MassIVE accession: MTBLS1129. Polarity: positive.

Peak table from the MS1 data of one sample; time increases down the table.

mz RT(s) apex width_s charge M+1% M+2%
282.903 269 3.9e3 2 - - -
272.933 269 7.8e3 2 - - -
229.139 270 2.9e3 4 - - -
603.533 270 3.5e3 17 - - -
761.589 270 3.1e3 11 - - -
236.999 270 5.9e3 20 - - -
198.940 271 1.8e4 2 - - -
188.919 271 1.4e4 1 - - -
318.877 271 1.3e4 2 - - -
316.052 271 1.3e4 2 - - -
231.907 271 8.4e3 14 - - -
273.955 271 7.7e3 4 - - -
229.143 271 4.9e3 5 - - -
353.143 271 4.0e3 3 - - -
225.911 271 3.1e3 8 - - -
272.936 272 8.8e3 4 - - -
249.918 272 3.0e3 33 - - -
181.121 272 4.9e3 3 - - -
278.024 272 3.3e3 8 - - -
605.551 272 3.9e3 7 - - -
282.903 272 3.6e3 3 - - -
90.507 273 4.0e3 5 - - -
237.002 273 5.8e3 3 - - -
557.219 274 9.2e3 3 1 33 -
786.597 274 4.1e3 32 - - -
552.265 274 3.2e3 2 - - -
218.151 274 6.2e3 12 - - -
760.578 274 5.3e3 4 - - -
218.974 274 3.6e3 7 - - -
218.977 274 3.3e3 2 - - -
627.532 275 5.3e3 40 - - -
232.203 275 3.1e3 2 - - -
603.532 276 3.4e3 6 - - -
605.552 276 4.4e3 2 1 55 -
287.173 276 9.1e3 2 1 15 -
265.190 276 3.1e3 2 - - -
104.008 277 4.0e3 166 - - -
229.139 277 3.1e3 2 - - -
367.135 277 6.8e3 3 - - -
344.873 278 2.9e3 7 - - -
250.177 278 1.2e4 7 1 18 -
236.999 278 5.8e3 4 - - -
229.142 278 3.4e3 3 - - -
272.933 279 8.6e3 11 - - -
242.107 279 3.2e3 3 - - -
301.073 280 5.2e3 81 - - -
362.191 281 3.4e3 3 - - -
603.534 281 3.7e3 11 - - -
273.951 281 3.4e3 9 - - -
177.949 282 4.8e3 5 - - -
255.944 282 1.3e4 13 - - -
271.188 282 1.3e4 3 - - -
760.581 283 5.6e3 29 - - -
247.176 283 3.7e3 3 - - -
218.974 283 3.3e3 7 - - -
292.150 284 2.1e4 3 1 16 -
223.066 284 3.2e3 2 - - -
292.153 284 2.0e4 3 1 19 -
583.254 284 5.7e3 2 1 36 -
261.110 284 3.6e3 8 - - -
147.035 285 4.9e3 135 - - -
255.575 285 3.7e3 2 - - -
112.005 285 3.0e3 74 - - -
236.999 285 6.2e3 3 - - -
156.040 285 1.1e4 265 - - -
167.549 286 4.5e3 148 - - -
256.954 286 4.0e3 14 - - -
206.190 287 3.6e3 3 - - -
176.557 287 3.5e3 3 - - -
344.875 287 3.1e3 12 - - -
359.290 287 4.5e3 3 - - -
255.010 287 4.2e3 31 - - -
260.166 288 7.2e3 4 - - -
282.903 288 4.5e3 9 - - -
605.549 288 5.1e3 15 - - -
786.594 289 3.5e3 2 - - -
272.936 289 9.1e3 12 - - -
229.139 289 3.8e3 4 - - -
236.999 290 6.1e3 53 - - -
627.537 290 4.3e3 2 - - -
353.156 290 3.5e3 2 - - -
355.264 290 6.5e3 3 1 29 -
126.990 290 5.8e3 37 - - -
177.949 290 5.0e3 5 - - -
603.528 291 3.2e3 1 - - -
218.977 291 3.5e3 5 - - -
208.943 292 7.2e3 170 - - -
309.129 292 6.9e3 3 - - -
365.276 292 4.9e3 3 - - -
273.955 292 3.3e3 5 - - -
255.153 292 4.6e3 2 - - -
240.232 292 3.7e3 1 - - -
786.600 292 3.6e3 9 - - -
790.557 292 3.2e3 17 - - -
272.933 293 8.9e3 9 - - -
257.975 293 3.7e3 4 - - -
760.587 294 4.7e3 6 - - -
256.954 294 3.7e3 3 - - -
171.138 294 3.6e3 3 - - -
488.268 294 6.7e3 3 1 24 -
472.302 294 5.7e3 3 - - -
432.308 294 3.7e3 3 1 32 -
244.638 295 4.0e3 2 - - -
301.285 295 3.2e3 2 - - -
318.298 295 3.5e3 3 - - -
56.967 295 3.5e3 26 - - -
288.291 296 4.9e3 2 - - -
169.045 296 3.3e3 106 - - -
154.004 296 3.1e3 157 - - -
278.024 296 3.0e3 2 - - -
126.994 296 5.0e3 2 - - -
279.092 296 8.3e3 3 - - -
344.219 298 5.9e3 3 1 26 -
288.291 298 6.6e3 2 - - -
288.287 299 6.0e3 3 - - -
219.898 299 4.2e3 118 - - -
245.077 299 6.6e3 2 - - -
385.304 299 6.0e3 1 1 27 -
149.023 299 3.6e3 2 - - -
603.535 299 3.7e3 13 - - -
158.961 300 1.1e4 166 - - -
288.253 300 3.0e3 2 - - -
88.951 301 2.0e4 2 - - -
101.949 301 1.3e4 2 - - -
188.918 301 1.2e4 1 - - -
316.053 301 1.1e4 1 - - -
231.907 301 9.2e3 77 - - -
316.931 301 8.4e3 1 - - -
100.111 301 7.1e3 2 - - -
77.038 301 5.9e3 1 - - -
192.939 301 5.1e3 2 - - -
273.951 301 4.5e3 16 - - -
216.951 301 3.2e3 13 - - -
361.866 301 3.0e3 1 - - -
255.945 301 1.4e4 17 - - -
272.936 301 8.7e3 2 - - -
472.304 301 5.3e3 3 1 28 -
488.267 301 4.8e3 3 1 29 -
432.308 301 4.2e3 3 1 31 -
786.592 301 3.4e3 6 - - -
278.024 301 3.2e3 7 - - -
760.587 301 4.6e3 4 - - -
272.257 302 7.3e3 2 - - -
260.235 302 3.8e3 2 - - -
255.942 302 1.2e4 4 - - -
272.933 302 9.1e3 5 - - -
177.948 302 4.7e3 3 - - -
176.553 303 4.1e3 42 - - -
200.236 304 1.2e4 3 - - -
786.600 304 3.7e3 16 1 58 -
257.975 304 3.4e3 3 - - -
256.954 304 4.1e3 15 - - -
229.139 304 3.5e3 6 - - -
218.151 305 5.9e3 24 - - -
443.232 305 4.0e3 3 - - -
255.942 306 1.2e4 8 - - -
215.158 306 1.5e4 3 - - -
491.227 306 9.8e3 2 1 23 51
318.104 306 7.0e3 3 - - -
535.203 306 6.0e3 2 1 28 102
261.110 306 3.3e3 5 - - -
320.104 307 3.9e3 3 - - -
249.918 307 2.9e3 8 - - -
254.246 308 4.8e3 3 - - -
272.933 309 9.0e3 4 - - -
214.252 309 7.4e3 3 - - -
125.087 309 3.1e3 4 - - -
348.987 310 8.4e3 4 - - -
350.984 310 7.5e3 4 - - -
177.953 310 5.1e3 33 - - -
327.006 310 3.7e3 4 - - -
475.242 310 3.6e3 3 - - -
329.003 310 3.6e3 4 - - -
279.092 310 8.1e3 8 - - -
251.000 310 3.7e3 3 - - -
255.945 311 1.2e4 4 - - -
255.010 311 3.6e3 27 - - -
256.299 311 7.5e3 3 1 22 -
126.990 311 5.5e3 4 - - -
278.027 311 3.1e3 3 - - -
627.534 312 5.7e3 23 - - -
257.975 312 3.9e3 5 - - -
419.241 312 3.8e3 3 - - -
289.104 312 3.2e3 4 - - -
218.974 312 3.0e3 6 - - -
228.267 313 6.5e3 2 1 16 -
344.278 313 6.0e3 3 - - -
228.270 313 5.6e3 3 1 19 -
229.139 313 3.7e3 5 - - -
218.151 314 5.8e3 29 - - -
225.911 314 4.1e3 44 - - -
255.942 314 1.3e4 7 - - -
256.954 314 3.7e3 2 - - -
257.979 315 3.2e3 5 - - -
272.933 315 8.8e3 12 - - -
260.235 316 3.0e3 3 - - -
238.216 317 6.0e3 3 - - -
760.582 317 5.3e3 16 - - -
839.461 317 3.0e3 2 - - -
256.954 317 4.1e3 19 - - -
257.975 317 3.1e3 5 - - -
308.200 317 8.7e3 3 1 24 -
364.164 317 3.4e3 3 - - -
209.192 318 3.0e3 2 - - -
603.531 318 4.6e3 18 1 46 -
217.104 318 3.1e3 20 - - -
413.338 318 2.9e3 5 - - -
280.263 319 8.3e3 2 - - -
177.951 319 5.0e3 24 - - -
125.081 319 3.1e3 3 - - -
278.024 319 3.1e3 3 - - -
204.888 319 3.0e3 121 - - -
174.127 320 9.8e3 3 1 17 -
324.235 320 8.2e3 3 1 22 -
126.990 320 5.5e3 16 - - -
209.187 320 3.4e3 5 - - -
242.285 320 2.8e3 5 - - -
229.139 321 4.0e3 10 - - -
627.533 321 6.2e3 26 - - -
115.962 321 6.3e3 56 - - -
168.025 321 4.4e3 26 - - -
273.951 322 3.3e3 8 - - -
605.548 322 5.7e3 30 - - -
278.027 323 3.1e3 3 - - -
278.024 323 2.9e3 5 - - -
257.972 324 3.3e3 5 - - -
261.110 324 2.9e3 5 - - -
255.945 324 1.2e4 6 - - -
415.210 325 7.5e3 3 1 25 -
453.166 325 7.0e3 4 1 29 -
514.315 325 3.8e3 5 - - -
125.085 325 3.5e3 15 - - -
346.197 326 1.8e4 3 1 24 -
603.536 326 4.7e3 10 - - -
786.596 326 3.6e3 14 - - -
238.112 327 2.1e4 3 2 29 -
82.014 327 6.7e3 264 - - -
159.075 327 6.1e3 3 - - -
307.128 327 5.3e3 3 - - -
325.139 327 5.2e3 3 1 19 -
482.322 327 4.4e3 3 1 23 -
521.215 327 3.2e3 3 1 33 -
278.027 327 3.2e3 4 - - -
218.974 327 2.9e3 4 - - -
257.975 327 3.2e3 7 - - -
230.122 328 4.5e3 2 - - -
289.205 328 4.1e3 3 - - -
370.293 329 7.0e3 2 1 25 -
395.327 329 4.0e3 3 - - -
226.148 329 2.8e3 2 - - -
337.237 329 5.5e3 2 - - -
279.092 330 9.3e3 28 - - -
293.208 330 7.5e3 6 1 17 -
468.310 330 3.1e3 3 1 37 -
457.227 330 6.9e3 3 - - -
241.979 331 1.9e4 1 - - -
188.917 331 1.4e4 2 - - -
318.876 331 1.3e4 1 - - -
316.052 331 1.1e4 2 - - -
273.955 331 6.9e3 3 - - -
280.094 331 6.6e3 3 - - -
192.939 331 5.9e3 2 - - -
100.111 331 5.5e3 1 - - -
229.142 331 4.1e3 4 - - -
259.989 331 4.1e3 3 - - -
77.037 331 4.0e3 1 - - -
361.861 331 3.0e3 2 - - -
539.208 331 1.2e4 3 1 28 -
273.951 331 3.5e3 2 - - -
56.966 331 3.4e3 72 - - -
258.278 331 4.2e3 2 - - -
255.945 332 1.5e4 3 - - -
760.580 332 5.3e3 25 - - -
318.299 332 1.0e4 4 1 20 -
531.266 332 3.3e3 3 - - -
255.942 333 1.3e4 12 - - -
459.379 333 7.2e3 3 1 28 -
272.200 333 6.8e3 3 - - -
272.933 334 8.2e3 2 - - -
229.139 334 4.6e3 21 - - -
125.082 334 3.3e3 3 - - -
603.533 334 4.8e3 20 1 48 -
628.536 334 2.9e3 29 - - -
455.385 335 9.6e3 3 1 26 -
605.547 335 6.4e3 16 1 43 -
786.593 335 3.4e3 9 - - -
273.951 335 2.9e3 13 - - -
375.209 336 3.1e3 3 - - -
382.313 337 1.4e4 4 1 23 -
175.132 337 7.4e3 3 1 15 -
278.024 337 2.8e3 8 - - -
375.215 337 3.3e3 3 - - -
149.082 337 3.1e3 22 - - -
253.629 337 7.3e3 3 - - -
256.954 337 3.9e3 4 - - -
437.190 337 3.9e3 29 1 30 -
321.133 337 3.4e3 3 - - -
255.945 338 1.3e4 7 - - -
104.106 338 8.3e3 5 - - -
490.291 338 3.0e3 3 - - -
396.308 338 4.6e3 2 - - -
301.147 338 6.2e3 2 1 20 -
319.155 339 6.9e3 3 - - -
245.189 339 5.6e3 3 - - -
303.191 339 5.5e3 3 - - -
342.171 339 4.2e3 3 - - -
605.553 339 6.5e3 4 - - -
177.954 339 3.8e3 7 - - -
257.975 339 3.1e3 21 - - -
350.254 340 5.6e3 5 1 27 -
255.010 340 3.2e3 8 - - -
278.641 340 3.1e3 2 - - -
239.966 341 9.4e3 258 - - -
218.151 341 4.7e3 4 1 19 -
125.082 341 3.6e3 4 - - -
384.297 341 3.2e3 3 - - -
228.267 341 8.9e3 3 - - -
126.990 341 5.4e3 39 - - -
542.322 341 2.9e3 3 1 34 -
272.933 342 7.9e3 7 - - -
605.546 342 5.9e3 3 - - -
786.598 342 4.0e3 27 - - -
255.945 343 1.2e4 7 - - -
73.532 343 5.3e3 233 - - -
284.292 343 4.7e3 3 - - -
177.950 343 3.9e3 8 - - -
241.178 343 3.2e3 3 - - -
300.290 343 7.0e3 3 1 20 -
760.588 343 5.7e3 7 - - -
322.269 343 4.1e3 3 - - -
344.877 343 3.1e3 4 - - -
273.955 343 2.9e3 3 - - -
149.059 344 4.3e3 2 - - -
441.204 344 2.8e3 3 - - -
282.903 345 4.8e3 44 - - -
441.211 345 3.2e3 3 - - -
625.246 345 2.9e3 4 1 42 -
176.554 345 3.7e3 32 - - -
625.240 345 3.3e3 3 1 37 -
416.335 345 6.2e3 4 1 25 -
627.533 345 5.8e3 26 - - -
358.165 346 2.9e3 2 - - -
374.323 346 3.0e3 4 - - -
255.942 346 1.2e4 7 - - -
452.278 346 8.6e3 4 1 24 -
242.285 346 4.9e3 3 1 19 -
217.104 346 3.6e3 24 - - -
452.273 347 7.9e3 4 1 27 -
516.305 348 5.9e3 9 1 30 -
578.275 348 3.7e3 9 1 37 -
266.638 348 1.7e4 10 - - -
125.081 348 3.9e3 3 - - -
258.278 349 1.6e4 3 1 19 -
605.546 349 6.4e3 3 - - -
218.148 349 4.4e3 3 - - -
255.010 349 3.0e3 23 - - -
304.298 349 1.2e4 3 1 22 -
255.193 349 1.3e4 4 - - -
361.271 349 3.3e3 8 - - -
502.290 350 1.0e4 5 1 30 -
482.324 350 3.7e3 3 1 32 -
256.299 351 5.7e3 4 - - -
606.550 351 2.9e3 15 - - -
177.954 351 3.8e3 7 - - -
343.244 352 1.9e4 3 1 17 -
511.156 352 1.7e4 3 1 26 -
527.129 352 1.1e4 4 1 24 11
321.262 352 9.7e3 3 - - -
265.216 352 7.3e3 2 - - -
325.198 352 3.4e3 3 - - -
302.305 352 1.5e4 3 1 19 -
218.151 352 4.6e3 8 - - -
284.292 352 4.4e3 4 - - -
603.532 352 4.4e3 42 - - -
267.139 352 3.1e3 2 - - -
125.086 352 4.3e3 5 - - -
415.353 353 1.2e4 3 1 27 -
478.292 353 6.6e3 3 1 29 -
337.271 353 3.4e3 4 - - -
279.647 354 1.8e4 3 2 28 -
542.318 354 6.1e3 3 1 27 -
267.143 354 4.2e3 4 2 20 -
177.951 354 3.8e3 4 - - -
255.945 355 1.2e4 7 - - -
604.288 355 3.6e3 3 1 38 -
544.339 355 1.6e4 3 1 26 5
442.352 355 4.6e3 4 1 28 -
291.646 356 5.1e3 3 2 30 -
256.954 356 4.0e3 17 - - -
291.196 356 5.1e3 4 - - -
790.553 356 3.5e3 11 - - -
605.551 357 7.3e3 15 - - -
257.979 357 2.9e3 8 - - -
260.638 357 8.1e3 3 2 39 -
125.083 357 4.1e3 8 - - -
526.289 358 7.8e3 2 1 26 -
237.002 358 4.4e3 3 - - -
266.641 359 3.4e3 2 - - -
303.646 359 8.6e3 3 2 36 -
302.214 359 7.3e3 3 1 19 -
